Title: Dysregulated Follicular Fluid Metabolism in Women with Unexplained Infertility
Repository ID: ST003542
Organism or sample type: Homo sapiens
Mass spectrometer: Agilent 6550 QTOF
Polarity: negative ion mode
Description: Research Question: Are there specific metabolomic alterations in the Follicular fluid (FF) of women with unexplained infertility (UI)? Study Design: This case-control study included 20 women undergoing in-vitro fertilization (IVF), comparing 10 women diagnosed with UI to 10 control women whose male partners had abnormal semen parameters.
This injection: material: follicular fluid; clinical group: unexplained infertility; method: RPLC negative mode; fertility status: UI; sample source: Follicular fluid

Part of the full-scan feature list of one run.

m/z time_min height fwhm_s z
889.147 10.08 9.7e3 32 -
164.833 10.08 9.2e3 85 -
793.189 10.08 6.8e3 20 -
819.145 10.13 8.1e5 27 1
941.166 10.13 1.6e5 24 1
829.173 10.13 1.6e5 24 1
925.166 10.13 8.6e4 27 1
867.125 10.13 5.9e4 24 1
423.380 10.13 5.0e4 20 1
565.442 10.13 4.4e4 31 1
473.357 10.13 4.2e4 20 1
905.183 10.13 4.1e4 27 1
929.146 10.13 2.9e4 24 1
635.285 10.13 2.3e4 17 1
611.482 10.13 1.8e4 27 1
607.450 10.13 1.6e4 27 1
921.158 10.13 1.5e4 30 1
935.171 10.13 1.4e4 33 1
563.425 10.13 1.4e4 30 1
461.359 10.13 1.1e4 15 -
507.339 10.13 1.1e4 20 -
586.357 10.13 8.7e3 20 -
459.351 10.13 8.3e3 17 -
555.377 10.13 6.9e3 27 -
591.458 10.18 2.0e5 25 1
411.381 10.18 1.7e5 18 1
567.458 10.18 1.3e5 25 1
495.401 10.18 9.6e4 20 1
955.180 10.18 4.7e4 24 1
589.441 10.18 3.9e4 27 1
545.416 10.18 3.4e4 21 1
609.467 10.18 2.9e4 27 1
881.140 10.18 2.9e4 24 1
451.374 10.18 2.7e4 24 1
873.115 10.18 2.3e4 20 1
475.374 10.18 2.2e4 18 1
963.160 10.18 2.1e4 24 1
650.338 10.18 1.4e4 18 1
909.144 10.18 1.2e4 27 1
959.165 10.18 1.2e4 24 1
667.509 10.18 9.9e3 21 1
527.425 10.18 9.5e3 15 -
953.160 10.18 8.9e3 27 -
193.812 10.18 8.9e3 60 -
385.307 10.18 8.5e3 21 -
543.398 10.18 8.4e3 25 1
883.158 10.23 7.5e5 22 1
521.417 10.23 1.7e5 22 1
989.178 10.23 7.0e4 25 1
931.137 10.23 5.0e4 22 1
969.195 10.23 3.6e4 25 1
847.172 10.23 3.2e4 18 1
919.134 10.23 2.2e4 25 1
917.122 10.23 1.5e4 25 1
985.170 10.23 1.3e4 27 1
977.167 10.23 1.3e4 30 -
669.524 10.23 1.2e4 22 1
613.498 10.23 1.1e4 21 1
897.164 10.23 1.1e4 19 1
605.471 10.23 9.9e3 22 -
939.146 10.23 9.7e3 31 -
587.424 10.23 9.0e3 30 1
857.198 10.23 7.2e3 19 -
641.392 10.23 7.1e3 28 -
437.393 10.23 6.6e3 19 -
593.475 10.28 1.0e6 22 1
893.185 10.28 1.5e5 22 1
569.473 10.28 9.7e4 28 1
615.455 10.28 4.1e4 22 1
547.432 10.28 4.0e4 25 1
501.390 10.28 2.7e4 22 1
993.160 10.28 2.3e4 28 1
425.394 10.28 2.0e4 16 1
937.128 10.28 2.0e4 25 1
433.363 10.28 1.3e4 19 1
999.182 10.28 1.2e4 31 -
973.159 10.28 9.5e3 28 1
453.389 10.28 8.4e3 25 -
595.490 10.33 1.7e6 19 1
473.279 10.33 2.0e5 25 1
617.471 10.33 6.7e4 19 1
571.431 10.33 3.0e4 22 1
911.184 10.33 2.8e4 19 1
945.152 10.33 2.7e4 25 1
503.405 10.33 2.3e4 22 1
983.146 10.33 1.5e4 30 1
961.171 10.33 1.1e4 32 1
485.279 10.33 8.7e3 32 1
921.208 10.33 6.7e3 17 -
947.170 10.38 6.0e5 26 1
573.448 10.38 2.2e5 22 1
549.448 10.38 1.9e5 24 1
957.197 10.38 1.3e5 24 1
995.150 10.38 4.1e4 26 1
605.402 10.38 3.8e4 24 1
523.431 10.38 3.6e4 30 1
623.484 10.38 1.2e4 26 1
981.134 10.38 1.2e4 30 1
575.464 10.45 3.7e5 21 1
555.457 10.45 2.0e4 13 1
